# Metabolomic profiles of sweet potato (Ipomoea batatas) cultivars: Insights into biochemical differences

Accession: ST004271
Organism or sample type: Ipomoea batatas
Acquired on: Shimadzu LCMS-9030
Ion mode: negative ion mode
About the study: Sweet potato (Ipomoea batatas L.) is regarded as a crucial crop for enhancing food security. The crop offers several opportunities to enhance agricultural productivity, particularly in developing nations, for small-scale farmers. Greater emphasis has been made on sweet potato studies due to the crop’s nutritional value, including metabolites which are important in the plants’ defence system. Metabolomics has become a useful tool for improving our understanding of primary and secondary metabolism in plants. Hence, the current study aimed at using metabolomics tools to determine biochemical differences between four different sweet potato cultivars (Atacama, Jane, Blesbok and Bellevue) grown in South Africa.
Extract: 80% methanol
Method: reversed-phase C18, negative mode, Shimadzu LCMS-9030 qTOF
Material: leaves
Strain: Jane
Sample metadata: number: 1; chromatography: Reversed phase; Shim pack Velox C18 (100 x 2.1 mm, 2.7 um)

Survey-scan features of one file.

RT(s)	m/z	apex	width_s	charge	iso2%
404	678.1979	2.0e3	12	-	-
404	578.6735	1.8e3	3	-	-
404	579.3589	1.7e3	11	-	-
404	579.5425	1.7e3	12	-	-
404	579.5758	1.7e3	5	-	-
404	594.8997	1.2e3	2	-	-
404	461.2317	1.1e3	12	-	-
404	579.3917	3.4e3	11	-	-
404	577.5461	3.1e3	3	-	-
404	594.9905	1.6e3	2	-	-
404	578.8221	3.8e3	12	3	-
404	578.0265	3.8e3	9	-	-
404	629.2281	3.6e3	5	1	-
404	478.2859	1.4e3	7	-	-
404	580.8423	1.1e3	3	-	-
404	597.2894	1.9e3	7	-	-
404	580.0317	1.9e3	7	-	-
404	701.3885	1.6e3	6	-	-
404	579.7051	1.3e3	5	-	-
404	574.2611	1.3e3	4	-	-
404	579.7714	1.3e3	12	-	-
405	579.1269	3.5e3	10	-	-
405	653.3765	2.3e3	6	1	-
405	579.9731	2.1e3	10	-	-
405	562.4455	1.3e3	2	-	-
405	580.8942	1.1e3	11	-	-
405	574.2525	1.0e3	2	-	-
405	594.8146	1.0e3	6	-	-
405	580.5830	9.7e2	8	-	-
405	579.4426	3.3e3	9	-	-
405	577.6267	2.9e3	7	-	-
405	662.2621	2.2e3	9	-	-
405	718.1933	1.7e3	14	-	-
405	574.6887	9.5e2	1	-	-
405	574.7990	9.4e2	2	-	-
405	578.7329	2.7e3	11	-	-
405	578.6200	2.5e3	8	-	-
405	577.9720	3.0e3	12	-	-
405	785.3289	2.8e3	6	-	-
405	579.2125	2.2e3	13	-	-
405	531.3091	1.8e3	5	-	-
406	679.1960	2.6e3	12	1	43
406	693.1996	3.3e3	9	-	-
406	580.4754	1.5e3	9	3	-
406	579.0536	3.5e3	12	-	-
406	719.1947	1.1e3	14	-	-
406	579.7398	1.1e3	13	-	-
406	580.3980	1.8e3	12	-	-
407	579.1851	2.4e3	12	-	-
407	694.2020	1.5e3	8	-	-
407	578.5633	2.6e3	10	3	-
407	580.5477	1.2e3	11	-	-
407	578.7896	3.1e3	13	-	-
407	580.0622	2.3e3	9	-	-
407	593.4418	2.2e3	3	-	-
407	580.0028	1.6e3	4	-	-
407	576.8991	1.1e3	1	-	-
407	594.9906	1.0e3	1	-	-
408	713.2445	3.5e3	14	-	-
408	579.0204	3.4e3	12	-	-
408	731.2039	2.5e3	13	1	-
408	565.2704	1.9e3	12	-	-
408	579.9192	1.6e3	3	-	-
408	581.0286	1.3e3	3	-	-
408	581.0027	1.3e3	8	-	-
408	582.2818	1.1e3	4	-	-
408	729.2481	1.0e3	2	-	-
408	647.2609	3.5e3	15	-	-
408	717.1880	2.9e3	14	-	-
408	577.8301	2.1e3	6	-	-
408	577.8480	1.9e3	6	-	-
408	553.2969	1.5e3	3	-	-
408	733.1984	1.0e3	10	-	-
408	579.8451	2.0e3	1	-	-
408	781.2324	1.2e3	13	-	-
408	580.1376	1.1e3	2	-	-
408	593.5912	9.6e2	2	-	-
409	594.4042	2.4e3	1	-	-
409	593.5362	9.8e2	2	2	-
409	515.3226	1.3e3	6	-	-
409	577.7040	3.4e3	2	-	-
409	697.2285	1.7e3	14	-	-
410	578.0061	1.8e3	4	-	-
410	714.2480	1.6e3	17	-	-
410	348.2545	1.3e3	5	-	-
410	408.2761	1.3e3	5	-	-
410	577.5505	2.4e3	5	-	-
410	580.9762	1.2e3	4	-	-
410	577.5122	1.2e3	3	-	-
410	574.2610	1.0e3	2	-	-
410	576.9741	1.0e3	4	-	-
411	309.1744	3.6e3	10	1	-
411	572.2963	1.1e3	4	-	-
411	474.3772	1.2e3	1	-	-
411	569.2743	1.1e3	7	-	-
411	580.9548	1.1e3	4	-	-
411	561.4799	1.1e3	4	-	-
411	299.2593	2.1e3	8	-	-
412	580.0964	1.2e3	4	-	-
412	689.3537	1.6e3	5	-	-
412	578.5539	1.5e3	3	-	-
412	604.2349	1.5e3	7	-	-
412	475.3863	1.5e3	1	-	-
412	771.3132	1.4e3	5	1	-
412	545.2689	9.4e2	6	-	-
412	576.3320	1.9e3	7	-	-
412	593.4413	1.0e3	2	-	-
413	785.3291	2.3e3	6	1	22
413	577.9376	1.7e3	7	-	-
413	478.2851	2.2e3	5	-	-
413	544.2660	3.0e3	5	-	-
413	701.3884	2.0e3	4	-	-
413	574.2595	9.4e2	2	-	-
414	575.1918	2.6e3	8	-	-
414	578.2332	2.5e3	5	-	-
414	577.5247	2.3e3	2	-	-
414	994.6017	1.1e3	6	-	-
414	577.5932	1.7e3	2	-	-
414	565.4823	1.2e3	1	-	-
414	476.4171	1.1e3	5	-	-
414	593.4131	2.4e3	1	-	-
414	474.4914	9.7e2	3	-	-
414	725.3986	3.0e3	5	1	-
414	995.6118	2.2e3	5	1	-
414	605.2315	1.6e3	7	-	-
415	279.1638	2.2e3	8	-	-
415	577.0471	2.0e3	4	-	-
415	577.7653	1.5e3	2	-	-
415	543.2545	1.4e3	10	-	-
415	638.2665	9.5e2	2	-	-
415	993.5983	2.0e3	6	-	-
415	522.2752	1.8e3	8	-	-
415	573.2422	9.5e2	1	-	-
415	578.1169	2.8e3	1	-	-
415	577.9740	1.9e3	2	-	-
415	578.5121	1.6e3	2	-	-
415	474.1561	1.5e3	1	-	-
415	573.2919	1.4e3	6	-	-
415	662.2641	1.3e3	8	-	-
415	620.1953	9.5e2	7	-	-
415	564.4883	2.1e3	8	-	-
415	578.0206	3.7e3	1	-	-
415	577.6197	2.4e3	1	-	-
416	579.4155	3.6e3	1	-	-
416	565.4717	1.7e3	2	-	-
416	577.9050	1.7e3	4	-	-
416	507.3104	9.9e2	6	-	-
416	593.4237	3.7e3	2	-	-
416	474.3822	1.6e3	5	-	-
416	577.5626	1.1e3	3	-	-
416	578.0977	2.8e3	2	-	-
416	593.1620	1.6e3	2	-	-
416	594.4027	1.4e3	1	-	-
416	577.9896	1.4e3	2	-	-
416	565.4438	1.3e3	2	-	-
416	908.5073	1.2e3	4	-	-
416	474.1912	1.1e3	2	-	-
417	578.4474	2.9e3	2	-	-
417	279.2328	1.2e3	5	-	-
417	578.3788	2.2e3	3	-	-
417	578.2055	2.2e3	2	-	-
417	577.8785	1.8e3	2	-	-
417	577.9429	1.3e3	2	-	-
417	577.5201	2.1e3	3	-	-
417	578.5515	1.5e3	1	-	-
417	577.9716	1.5e3	1	-	-
417	906.4919	1.4e3	4	-	-
417	578.3954	1.1e3	2	-	-
417	594.3912	1.1e3	3	-	-
417	573.2452	1.0e3	7	-	-
417	593.4431	1.2e3	3	-	-
417	520.3934	1.1e3	3	-	-
417	579.4280	1.6e3	1	-	-
418	507.2643	1.3e3	8	-	-
418	593.1490	1.1e3	1	-	-
418	531.1468	3.8e3	11	-	-
418	578.1317	1.9e3	3	-	-
418	565.4813	1.3e3	1	-	-
418	578.4213	3.4e3	2	-	-
418	621.2377	1.8e3	5	1	-
418	863.4518	1.5e3	5	-	-
418	564.4548	1.5e3	9	-	-
418	577.5852	1.3e3	1	-	-
418	431.6564	1.2e3	1	-	-
418	577.9532	9.7e2	2	-	-
419	443.3591	1.6e3	4	-	-
419	443.3300	1.3e3	8	-	-
419	577.4149	3.4e3	5	-	-
419	577.1136	2.6e3	2	1	-
419	474.3671	9.7e2	2	-	-
419	500.2121	2.3e3	10	-	-
419	604.2358	1.4e3	6	-	-
419	532.1491	1.4e3	10	-	-
419	529.1982	1.3e3	9	-	-
419	572.2978	1.1e3	7	-	-
419	565.4590	1.0e3	2	-	-
419	431.4401	9.7e2	4	-	-
419	577.7804	9.7e2	2	-	-
420	543.1468	2.3e3	6	1	-
420	875.4502	1.1e3	6	1	-
